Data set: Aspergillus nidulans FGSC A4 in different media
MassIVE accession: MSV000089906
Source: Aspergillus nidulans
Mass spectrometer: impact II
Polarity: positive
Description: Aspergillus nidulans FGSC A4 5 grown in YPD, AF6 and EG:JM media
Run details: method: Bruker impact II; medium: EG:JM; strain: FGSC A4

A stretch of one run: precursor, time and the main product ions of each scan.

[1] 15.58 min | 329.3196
139.069 ... 25 | 169.127 ... 29 | 181.939 ... 32 | 186.028 ... 17 | 187.104 ... 17 | 202.867 ... 20 | 203.983 ... 19 | 205.106 ... 24 | 207.101 ... 17 | 208.938 ... 22 | 213.071 ... 23 | 222.949 ... 20 | 224.063 ... 19 | 227.198 ... 17 | 231.057 ... 25 | 234.867 ... 17 | 235.838 ... 21 | 236.866 ... 17 | 243.050 ... 24 | 244.791 ... 22 | 245.889 ... 18 | 248.859 ... 17 | 250.846 ... 26 | 250.863 ... 21 | 254.867 ... 30 | 258.851 ... 21 | 262.805 ... 34 | 270.274 ... 29 | 272.876 ... 22 | 282.274 ... 31 | 284.292 ... 27 | 285.277 ... 100 | 287.279 ... 21 | 326.293 ... 33 | 326.338 ... 33 | 327.287 ... 22

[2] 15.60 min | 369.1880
125.970 ... 8 | 129.048 ... 11 | 165.086 ... 12 | 190.097 ... 7 | 192.956 ... 9 | 198.028 ... 17 | 202.952 ... 12 | 211.930 ... 8 | 212.044 ... 38 | 215.972 ... 12 | 226.060 ... 34 | 227.123 ... 100 | 240.077 ... 39 | 241.965 ... 12 | 246.064 ... 8 | 251.885 ... 9 | 253.993 ... 8 | 254.094 ... 17 | 260.876 ... 17 | 268.110 ... 14 | 269.113 ... 12 | 271.036 ... 8 | 278.111 ... 8 | 278.885 ... 8 | 288.821 ... 9 | 296.136 ... 8 | 307.156 ... 9 | 311.863 ... 12 | 312.339 ... 8 | 328.167 ... 12 | 345.218 ... 11 | 346.868 ... 10 | 347.818 ... 8 | 355.072 ... 8 | 363.231 ... 10 | 366.370 ... 9

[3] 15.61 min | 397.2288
110.969 ... 22 | 139.987 ... 24 | 141.952 ... 100 | 142.000 ... 23 | 145.952 ... 24 | 155.100 ... 23 | 155.982 ... 43 | 159.974 ... 34 | 169.995 ... 28 | 170.989 ... 38 | 173.955 ... 22 | 181.940 ... 29 | 195.999 ... 21 | 197.992 ... 22 | 198.904 ... 24 | 199.872 ... 25 | 204.839 ... 32 | 211.069 ... 24 | 213.038 ... 22 | 219.169 ... 35 | 225.837 ... 26 | 236.045 ... 31 | 237.070 ... 24 | 237.814 ... 23 | 239.072 ... 22 | 240.827 ... 25 | 252.869 ... 23 | 256.866 ... 37 | 264.109 ... 26 | 264.776 ... 22 | 265.090 ... 29 | 272.856 ... 22 | 279.211 ... 22 | 280.967 ... 23 | 309.146 ... 25 | 310.155 ... 33

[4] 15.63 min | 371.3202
129.048 ... 31 | 133.080 ... 16 | 141.967 ... 13 | 198.029 ... 15 | 212.045 ... 24 | 215.972 ... 77 | 226.064 ... 31 | 227.124 ... 100 | 240.077 ... 50 | 250.997 ... 18 | 253.996 ... 32 | 254.092 ... 25 | 259.820 ... 16 | 260.957 ... 12 | 268.109 ... 24 | 269.884 ... 12 | 271.127 ... 12 | 276.885 ... 14 | 281.119 ... 14 | 282.125 ... 13 | 283.867 ... 18 | 291.047 ... 13 | 294.017 ... 14 | 303.966 ... 15 | 310.155 ... 18 | 327.209 ... 21 | 328.068 ... 16 | 328.165 ... 16 | 328.999 ... 15 | 329.166 ... 13 | 331.877 ... 15 | 336.884 ... 13 | 341.301 ... 19 | 355.068 ... 17 | 368.390 ... 21 | 369.111 ... 14

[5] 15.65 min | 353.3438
110.959 ... 20 | 111.111 ... 24 | 123.112 ... 27 | 127.984 ... 25 | 130.972 ... 20 | 143.119 ... 100 | 168.077 ... 20 | 173.981 ... 27 | 176.848 ... 21 | 177.158 ... 22 | 188.985 ... 20 | 196.058 ... 23 | 197.988 ... 20 | 198.896 ... 21 | 204.988 ... 20 | 210.953 ... 24 | 221.965 ... 43 | 225.121 ... 22 | 228.200 ... 26 | 232.765 ... 20 | 232.850 ... 22 | 234.858 ... 40 | 241.230 ... 25 | 244.005 ... 20 | 249.830 ... 21 | 252.826 ... 21 | 254.859 ... 28 | 260.999 ... 28 | 265.901 ... 19 | 269.840 ... 24 | 276.871 ... 24 | 280.132 ... 20 | 281.261 ... 37 | 295.191 ... 36 | 332.836 ... 24 | 340.236 ... 19

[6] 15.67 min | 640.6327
119.029 ... 32 | 133.046 ... 29 | 135.025 ... 15 | 149.039 ... 18 | 171.153 ... 20 | 199.182 ... 24 | 227.217 ... 14 | 231.211 ... 17 | 239.229 ... 11 | 241.231 ... 35 | 245.225 ... 22 | 251.268 ... 10 | 255.245 ... 13 | 269.260 ... 13 | 281.263 ... 17 | 283.277 ... 13 | 309.293 ... 10 | 311.161 ... 11 | 311.310 ... 70 | 312.313 ... 19 | 329.322 ... 100 | 330.325 ... 17 | 352.026 ... 11 | 354.910 ... 9 | 371.314 ... 24 | 387.309 ... 18 | 437.079 ... 13 | 468.737 ... 13 | 481.745 ... 10 | 489.910 ... 11 | 499.206 ... 12 | 519.120 ... 12 | 557.142 ... 11 | 605.427 ... 16 | 606.429 ... 14 | 608.431 ... 12

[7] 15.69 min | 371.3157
129.051 ... 31 | 165.084 ... 73 | 169.999 ... 39 | 184.014 ... 30 | 191.099 ... 27 | 192.957 ... 36 | 197.045 ... 31 | 198.029 ... 100 | 212.045 ... 77 | 215.974 ... 91 | 226.060 ... 41 | 227.124 ... 46 | 228.127 ... 27 | 239.932 ... 30 | 240.074 ... 41 | 245.069 ... 32 | 248.856 ... 37 | 253.086 ... 52 | 253.996 ... 90 | 255.829 ... 29 | 261.995 ... 27 | 265.822 ... 53 | 266.997 ... 29 | 267.101 ... 33 | 281.117 ... 27 | 288.822 ... 34 | 291.105 ... 27 | 291.815 ... 30 | 294.031 ... 29 | 303.830 ... 32 | 308.138 ... 41 | 312.859 ... 26 | 314.855 ... 25 | 328.073 ... 56 | 328.210 ... 36 | 368.385 ... 47

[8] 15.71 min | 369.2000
129.048 ... 44 | 147.062 ... 16 | 165.085 ... 34 | 174.946 ... 13 | 184.014 ... 21 | 198.030 ... 23 | 204.002 ... 14 | 212.045 ... 40 | 215.973 ... 53 | 226.061 ... 32 | 227.124 ... 100 | 240.077 ... 31 | 241.080 ... 14 | 241.178 ... 19 | 253.993 ... 19 | 254.094 ... 17 | 260.874 ... 14 | 268.106 ... 19 | 268.864 ... 18 | 271.125 ... 14 | 280.259 ... 20 | 282.124 ... 13 | 303.081 ... 13 | 308.141 ... 15 | 310.157 ... 32 | 311.861 ... 19 | 313.925 ... 15 | 327.209 ... 13 | 328.071 ... 13 | 330.822 ... 13 | 331.813 ... 12 | 355.124 ... 13 | 356.070 ... 13 | 363.230 ... 12 | 364.187 ... 23 | 366.228 ... 13

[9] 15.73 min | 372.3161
129.049 ... 42 | 165.084 ... 33 | 192.958 ... 38 | 194.074 ... 35 | 198.966 ... 36 | 202.954 ... 48 | 209.959 ... 37 | 210.027 ... 44 | 212.045 ... 55 | 215.971 ... 78 | 218.862 ... 50 | 218.909 ... 34 | 224.118 ... 35 | 226.061 ... 40 | 227.029 ... 41 | 227.123 ... 78 | 240.076 ... 72 | 253.992 ... 33 | 254.094 ... 100 | 256.010 ... 40 | 256.881 ... 38 | 260.804 ... 34 | 263.233 ... 43 | 271.128 ... 34 | 281.118 ... 67 | 282.085 ... 33 | 294.768 ... 48 | 310.157 ... 56 | 311.162 ... 33 | 312.795 ... 40 | 313.203 ... 46 | 316.855 ... 33 | 321.084 ... 33 | 324.228 ... 42 | 370.351 ... 54 | 370.392 ... 42

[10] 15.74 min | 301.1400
131.076 ... 15 | 137.128 ... 8 | 167.913 ... 8 | 172.858 ... 17 | 173.087 ... 17 | 174.872 ... 12 | 190.867 ... 15 | 194.935 ... 9 | 195.940 ... 8 | 199.166 ... 8 | 200.864 ... 13 | 201.118 ... 9 | 204.932 ... 14 | 217.951 ... 9 | 219.204 ... 9 | 221.955 ... 9 | 226.870 ... 11 | 226.886 ... 8 | 227.197 ... 9 | 235.867 ... 8 | 245.965 ... 10 | 247.238 ... 22 | 256.262 ... 12 | 257.245 ... 100 | 258.248 ... 27 | 258.881 ... 9 | 262.855 ... 23 | 265.248 ... 20 | 266.254 ... 8 | 279.231 ... 9 | 280.867 ... 10 | 282.276 ... 78 | 283.263 ... 21 | 284.265 ... 8 | 284.291 ... 14 | 301.140 ... 9

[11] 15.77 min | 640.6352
192.005 ... 2 | 239.231 ... 4 | 245.224 ... 2 | 253.248 ... 2 | 311.310 ... 16 | 312.314 ... 7 | 315.033 ... 2 | 329.010 ... 2 | 329.321 ... 24 | 330.325 ... 6 | 331.304 ... 2 | 370.797 ... 2 | 371.317 ... 6 | 372.317 ... 2 | 373.314 ... 2 | 385.329 ... 2 | 387.311 ... 3 | 405.325 ... 3 | 462.844 ... 2 | 478.991 ... 2 | 499.804 ... 2 | 507.318 ... 8 | 508.317 ... 5 | 516.678 ... 2 | 516.941 ... 3 | 523.812 ... 2 | 543.075 ... 2 | 548.843 ... 2 | 587.864 ... 2 | 605.057 ... 2 | 605.427 ... 17 | 606.427 ... 8 | 607.428 ... 9 | 623.441 ... 2 | 637.035 ... 2 | 640.633 ... 100

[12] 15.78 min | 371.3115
129.048 ... 100 | 155.981 ... 25 | 165.086 ... 63 | 169.996 ... 55 | 184.012 ... 34 | 198.031 ... 36 | 202.953 ... 34 | 208.932 ... 30 | 212.045 ... 67 | 215.972 ... 27 | 224.985 ... 22 | 226.060 ... 35 | 226.860 ... 20 | 227.124 ... 63 | 238.060 ... 26 | 240.079 ... 43 | 241.829 ... 19 | 250.846 ... 44 | 250.875 ... 19 | 253.995 ... 25 | 257.826 ... 34 | 258.869 ... 23 | 263.821 ... 20 | 266.998 ... 31 | 267.103 ... 21 | 271.125 ... 26 | 271.856 ... 19 | 273.050 ... 23 | 273.820 ... 26 | 281.833 ... 33 | 282.892 ... 21 | 288.821 ... 29 | 339.268 ... 19 | 341.301 ... 20 | 345.211 ... 25 | 368.387 ... 72

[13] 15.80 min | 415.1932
149.018 ... 37 | 183.959 ... 30 | 212.143 ... 37 | 240.077 ... 72 | 241.080 ... 29 | 254.092 ... 38 | 262.024 ... 33 | 271.151 ... 100 | 296.138 ... 34 | 300.875 ... 34 | 310.156 ... 99 | 311.157 ... 76 | 312.170 ... 70 | 329.172 ... 49 | 331.797 ... 38 | 336.175 ... 43 | 336.835 ... 29 | 338.193 ... 38 | 355.989 ... 36 | 362.822 ... 35 | 365.192 ... 30 | 370.198 ... 63 | 370.773 ... 30 | 370.851 ... 50 | 371.201 ... 47 | 373.188 ... 38 | 373.877 ... 32 | 379.790 ... 33 | 380.781 ... 30 | 380.910 ... 36 | 381.840 ... 32 | 388.206 ... 33 | 390.210 ... 42 | 399.187 ... 31 | 412.245 ... 31 | 415.199 ... 67

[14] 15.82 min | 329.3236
124.999 ... 21 | 154.059 ... 25 | 173.925 ... 21 | 174.987 ... 47 | 183.097 ... 27 | 198.895 ... 28 | 199.001 ... 22 | 201.180 ... 28 | 208.001 ... 23 | 209.824 ... 27 | 211.907 ... 27 | 226.869 ... 32 | 231.055 ... 23 | 232.826 ... 24 | 244.793 ... 73 | 246.791 ... 51 | 246.941 ... 22 | 247.861 ... 32 | 252.990 ... 21 | 254.863 ... 52 | 259.002 ... 29 | 261.810 ... 29 | 263.231 ... 22 | 265.892 ... 31 | 270.278 ... 70 | 272.875 ... 33 | 282.265 ... 23 | 285.274 ... 100 | 286.280 ... 29 | 291.189 ... 33 | 292.014 ... 27 | 295.220 ... 23 | 308.010 ... 22 | 325.294 ... 26 | 326.270 ... 29 | 326.291 ... 29

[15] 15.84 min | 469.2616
141.953 ... 7 | 169.998 ... 18 | 181.938 ... 10 | 184.012 ... 11 | 192.956 ... 6 | 199.948 ... 7 | 212.046 ... 7 | 215.974 ... 6 | 232.158 ... 6 | 236.980 ... 7 | 239.235 ... 7 | 240.077 ... 7 | 254.092 ... 12 | 266.167 ... 8 | 268.108 ... 7 | 282.122 ... 7 | 294.126 ... 6 | 294.195 ... 22 | 295.201 ... 8 | 310.155 ... 13 | 311.161 ... 9 | 338.189 ... 100 | 339.192 ... 31 | 356.198 ... 6 | 356.820 ... 9 | 363.209 ... 7 | 369.192 ... 14 | 375.940 ... 7 | 402.204 ... 12 | 409.153 ... 6 | 418.167 ... 7 | 418.287 ... 7 | 425.218 ... 18 | 426.224 ... 7 | 432.196 ... 10 | 451.213 ... 7

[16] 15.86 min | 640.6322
133.044 ... 8 | 308.034 ... 2 | 311.309 ... 18 | 312.314 ... 8 | 313.288 ... 3 | 313.310 ... 2 | 329.322 ... 17 | 330.321 ... 4 | 371.314 ... 7 | 372.320 ... 3 | 387.311 ... 4 | 403.335 ... 3 | 405.320 ... 5 | 456.929 ... 2 | 468.143 ... 3 | 476.940 ... 2 | 480.213 ... 2 | 507.320 ... 9 | 508.323 ... 6 | 509.319 ... 5 | 511.867 ... 2 | 534.680 ... 2 | 558.070 ... 2 | 559.931 ... 2 | 563.776 ... 2 | 578.286 ... 2 | 586.082 ... 2 | 605.429 ... 10 | 606.435 ... 5 | 607.081 ... 2 | 607.424 ... 4 | 608.426 ... 3 | 619.256 ... 2 | 621.073 ... 2 | 623.438 ... 3 | 640.633 ... 100

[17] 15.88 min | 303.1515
131.075 ... 22 | 139.106 ... 15 | 170.860 ... 22 | 172.856 ... 33 | 173.087 ... 30 | 174.872 ... 28 | 176.926 ... 35 | 183.169 ... 15 | 184.940 ... 15 | 188.872 ... 14 | 190.867 ... 26 | 191.096 ... 26 | 194.937 ... 17 | 199.164 ... 15 | 205.102 ... 18 | 206.931 ... 14 | 211.025 ... 14 | 217.952 ... 46 | 219.855 ... 14 | 221.958 ... 21 | 227.196 ... 38 | 237.862 ... 17 | 247.239 ... 29 | 248.242 ... 31 | 261.018 ... 14 | 262.854 ... 100 | 263.859 ... 17 | 263.975 ... 17 | 265.176 ... 23 | 265.251 ... 16 | 265.869 ... 17 | 276.256 ... 15 | 280.867 ... 37 | 282.276 ... 64 | 283.259 ... 36 | 283.278 ... 26

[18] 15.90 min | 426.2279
149.040 ... 6 | 149.936 ... 6 | 184.014 ... 14 | 210.100 ... 6 | 212.046 ... 8 | 239.146 ... 9 | 240.076 ... 8 | 254.092 ... 15 | 266.166 ... 15 | 267.164 ... 6 | 268.113 ... 6 | 295.190 ... 13 | 308.142 ... 7 | 308.159 ... 7 | 310.156 ... 100 | 311.157 ... 7 | 337.182 ... 6 | 338.188 ... 44 | 339.194 ... 8 | 342.185 ... 10 | 342.199 ... 11 | 344.139 ... 7 | 346.134 ... 17 | 347.132 ... 8 | 360.196 ... 6 | 364.144 ... 14 | 369.195 ... 20 | 378.208 ... 6 | 382.156 ... 10 | 387.161 ... 26 | 387.206 ... 9 | 389.157 ... 8 | 405.171 ... 27 | 407.172 ... 9 | 423.182 ... 6 | 424.449 ... 7

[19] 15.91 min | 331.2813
149.932 ... 45 | 151.089 ... 38 | 176.984 ... 100 | 205.101 ... 41 | 223.061 ... 42 | 227.199 ... 40 | 231.172 ... 39 | 233.995 ... 44 | 244.059 ... 55 | 246.856 ... 50 | 250.848 ... 56 | 252.076 ... 41 | 253.913 ... 46 | 255.227 ... 38 | 260.998 ... 45 | 265.250 ... 37 | 268.859 ... 46 | 269.256 ... 46 | 270.276 ... 37 | 272.875 ... 85 | 275.878 ... 57 | 280.833 ... 52 | 282.280 ... 48 | 286.281 ... 59 | 287.811 ... 53 | 290.857 ... 36 | 290.889 ... 60 | 291.858 ... 36 | 292.014 ... 61 | 294.902 ... 36 | 310.126 ... 65 | 311.309 ... 56 | 313.220 ... 40 | 313.311 ... 40 | 328.337 ... 98 | 329.321 ... 65

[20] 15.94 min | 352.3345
127.088 ... 7 | 171.150 ... 5 | 199.184 ... 6 | 227.216 ... 4 | 241.231 ... 5 | 259.242 ... 5 | 309.296 ... 10 | 311.311 ... 100 | 312.313 ... 29 | 329.321 ... 96 | 330.324 ... 26 | 331.320 ... 6 | 352.338 ... 43

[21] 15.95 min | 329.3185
119.894 ... 35 | 121.009 ... 36 | 137.113 ... 39 | 142.953 ... 35 | 151.951 ... 39 | 162.826 ... 39 | 163.837 ... 44 | 164.027 ... 35 | 164.867 ... 55 | 167.100 ... 40 | 181.864 ... 38 | 181.883 ... 39 | 184.910 ... 35 | 189.962 ... 34 | 190.928 ... 44 | 195.168 ... 48 | 202.866 ... 47 | 208.943 ... 45 | 209.822 ... 48 | 209.975 ... 37 | 213.068 ... 72 | 215.055 ... 35 | 215.879 ... 40 | 219.012 ... 44 | 221.845 ... 37 | 227.880 ... 100 | 235.841 ... 40 | 236.833 ... 36 | 238.834 ... 44 | 251.045 ... 42 | 255.876 ... 38 | 262.803 ... 61 | 270.276 ... 88 | 285.848 ... 41 | 297.255 ... 53 | 316.139 ... 37

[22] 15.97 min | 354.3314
113.072 ... 100 | 116.085 ... 35 | 129.105 ... 32 | 141.104 ... 84 | 155.981 ... 62 | 160.979 ... 44 | 164.950 ... 32 | 164.982 ... 34 | 168.972 ... 34 | 184.972 ... 33 | 186.893 ... 35 | 188.996 ... 40 | 190.868 ... 34 | 199.974 ... 44 | 208.886 ... 37 | 208.963 ... 47 | 208.993 ... 34 | 212.934 ... 32 | 214.869 ... 45 | 217.816 ... 33 | 217.879 ... 37 | 217.952 ... 40 | 221.220 ... 45 | 227.846 ... 35 | 228.201 ... 32 | 228.886 ... 47 | 234.763 ... 38 | 241.833 ... 32 | 243.852 ... 54 | 256.259 ... 86 | 258.877 ... 33 | 277.814 ... 49 | 291.045 ... 37 | 309.802 ... 38 | 330.841 ... 37 | 341.090 ... 35

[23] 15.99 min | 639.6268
119.032 ... 2 | 127.086 ... 1 | 133.044 ... 4 | 228.226 ... 1 | 311.310 ... 11 | 312.312 ... 2 | 329.322 ... 6 | 330.325 ... 3 | 371.314 ... 4 | 385.087 ... 1 | 387.309 ... 1 | 388.315 ... 1 | 403.339 ... 2 | 405.320 ... 3 | 406.322 ... 1 | 439.816 ... 1 | 481.761 ... 1 | 482.718 ... 1 | 507.316 ... 5 | 508.324 ... 1 | 509.318 ... 1 | 509.719 ... 1 | 525.323 ... 1 | 528.138 ... 1 | 539.916 ... 1 | 541.628 ... 1 | 553.009 ... 1 | 562.780 ... 1 | 564.886 ... 1 | 596.073 ... 1 | 596.158 ... 1 | 605.429 ... 3 | 606.430 ... 3 | 607.429 ... 1 | 623.439 ... 2 | 639.630 ... 100

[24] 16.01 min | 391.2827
129.048 ... 8 | 147.059 ... 15 | 149.017 ... 100 | 150.020 ... 9 | 167.029 ... 42 | 168.030 ... 10 | 180.004 ... 5 | 195.118 ... 7 | 213.057 ... 7 | 227.195 ... 8 | 241.175 ... 12 | 241.249 ... 5 | 259.189 ... 11 | 277.954 ... 7 | 278.979 ... 7 | 279.156 ... 6 | 282.012 ... 5 | 298.002 ... 7 | 302.809 ... 8 | 309.167 ... 9 | 310.160 ... 5 | 311.163 ... 26 | 313.164 ... 13 | 325.288 ... 6 | 329.172 ... 9 | 335.797 ... 6 | 336.175 ... 9 | 337.177 ... 11 | 347.188 ... 9 | 352.194 ... 8 | 355.065 ... 5 | 369.209 ... 15 | 371.203 ... 11 | 372.079 ... 5 | 372.247 ... 6 | 372.845 ... 6

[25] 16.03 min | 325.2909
149.015 ... 9 | 166.081 ... 6 | 181.081 ... 8 | 183.096 ... 35 | 205.082 ... 14 | 205.104 ... 8 | 235.952 ... 6 | 237.106 ... 7 | 242.796 ... 7 | 243.959 ... 7 | 244.791 ... 19 | 245.799 ... 10 | 246.788 ... 6 | 251.001 ... 6 | 258.858 ... 9 | 259.977 ... 9 | 259.999 ... 7 | 260.808 ... 15 | 262.009 ... 6 | 267.264 ... 14 | 279.090 ... 35 | 280.094 ... 21 | 280.257 ... 6 | 281.828 ... 8 | 282.276 ... 12 | 283.823 ... 17 | 285.276 ... 100 | 286.278 ... 7 | 289.198 ... 16 | 292.115 ... 8 | 301.835 ... 7 | 303.285 ... 10 | 307.895 ... 8 | 311.288 ... 12 | 311.309 ... 22 | 325.290 ... 89

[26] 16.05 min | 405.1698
212.044 ... 17 | 213.068 ... 10 | 224.064 ... 18 | 226.063 ... 23 | 240.078 ... 17 | 243.190 ... 11 | 254.092 ... 34 | 259.150 ... 13 | 266.113 ... 21 | 268.109 ... 16 | 282.126 ... 13 | 288.872 ... 11 | 304.814 ... 11 | 308.161 ... 10 | 310.156 ... 100 | 321.158 ... 13 | 322.775 ... 13 | 323.226 ... 18 | 326.149 ... 17 | 326.173 ... 13 | 328.167 ... 56 | 346.133 ... 16 | 346.178 ... 19 | 347.208 ... 17 | 360.793 ... 11 | 363.162 ... 19 | 364.187 ... 21 | 366.215 ... 10 | 367.194 ... 10 | 368.231 ... 10 | 369.194 ... 45 | 381.172 ... 12 | 383.227 ... 11 | 386.247 ... 12 | 387.209 ... 23 | 391.340 ... 12

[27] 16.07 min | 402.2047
133.943 ... 23 | 200.957 ... 24 | 211.140 ... 24 | 231.131 ... 47 | 243.194 ... 28 | 252.098 ... 27 | 254.091 ... 53 | 254.244 ... 33 | 254.854 ... 23 | 259.149 ... 32 | 263.859 ... 26 | 266.165 ... 36 | 273.089 ... 24 | 282.124 ... 23 | 289.903 ... 34 | 291.047 ... 51 | 296.141 ... 24 | 310.157 ... 100 | 311.158 ... 63 | 312.162 ... 30 | 319.169 ... 64 | 321.154 ... 25 | 328.165 ... 29 | 328.913 ... 26 | 335.189 ... 55 | 351.849 ... 27 | 354.989 ... 26 | 360.956 ... 24 | 361.814 ... 24 | 363.160 ... 29 | 365.823 ... 24 | 368.069 ... 25 | 370.131 ... 24 | 383.230 ... 32 | 384.204 ... 27 | 388.232 ... 27

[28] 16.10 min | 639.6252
119.027 ... 9 | 121.026 ... 8 | 127.088 ... 35 | 129.103 ... 13 | 133.045 ... 32 | 143.119 ... 12 | 149.039 ... 41 | 157.136 ... 13 | 167.049 ... 9 | 182.099 ... 8 | 185.167 ... 14 | 203.176 ... 10 | 213.198 ... 9 | 217.195 ... 14 | 227.214 ... 22 | 241.231 ... 16 | 273.259 ... 12 | 286.847 ... 9 | 311.164 ... 12 | 311.309 ... 100 | 312.313 ... 37 | 312.815 ... 9 | 313.289 ... 18 | 329.320 ... 99 | 330.323 ... 26 | 331.298 ... 11 | 359.776 ... 8 | 363.828 ... 9 | 367.436 ... 9 | 371.312 ... 16 | 373.074 ... 9 | 466.907 ... 9 | 508.323 ... 11 | 517.713 ... 10 | 605.426 ... 11 | 639.627 ... 14

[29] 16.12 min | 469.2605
142.957 ... 45 | 149.935 ... 100 | 159.963 ... 45 | 168.054 ... 48 | 169.999 ... 40 | 172.986 ... 42 | 184.016 ... 80 | 185.933 ... 41 | 192.957 ... 74 | 198.958 ... 41 | 200.979 ... 48 | 202.023 ... 49 | 202.949 ... 66 | 212.044 ... 93 | 218.862 ... 46 | 226.060 ... 45 | 240.078 ... 63 | 250.020 ... 41 | 252.149 ... 44 | 254.884 ... 41 | 264.150 ... 44 | 268.109 ... 80 | 288.794 ... 58 | 305.131 ... 41 | 306.769 ... 42 | 308.141 ... 40 | 309.148 ... 45 | 310.155 ... 74 | 329.173 ... 39 | 333.089 ... 41 | 336.177 ... 51 | 338.187 ... 75 | 339.196 ... 44 | 341.117 ... 41 | 346.756 ... 42 | 434.823 ... 39

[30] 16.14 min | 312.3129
117.024 ... 10 | 141.953 ... 13 | 166.893 ... 11 | 170.148 ... 9 | 175.144 ... 10 | 178.994 ... 11 | 191.948 ... 9 | 192.019 ... 11 | 195.043 ... 9 | 195.954 ... 24 | 197.948 ... 9 | 201.986 ... 10 | 207.874 ... 10 | 210.074 ... 17 | 211.141 ... 10 | 220.996 ... 10 | 221.848 ... 9 | 228.881 ... 9 | 231.965 ... 10 | 234.888 ... 12 | 237.045 ... 9 | 238.846 ... 14 | 244.999 ... 10 | 245.860 ... 11 | 249.847 ... 10 | 250.028 ... 9 | 254.865 ... 30 | 255.868 ... 12 | 256.261 ... 100 | 257.263 ... 11 | 271.932 ... 10 | 272.875 ... 18 | 277.209 ... 10 | 279.229 ... 56 | 281.944 ... 9 | 293.168 ... 11
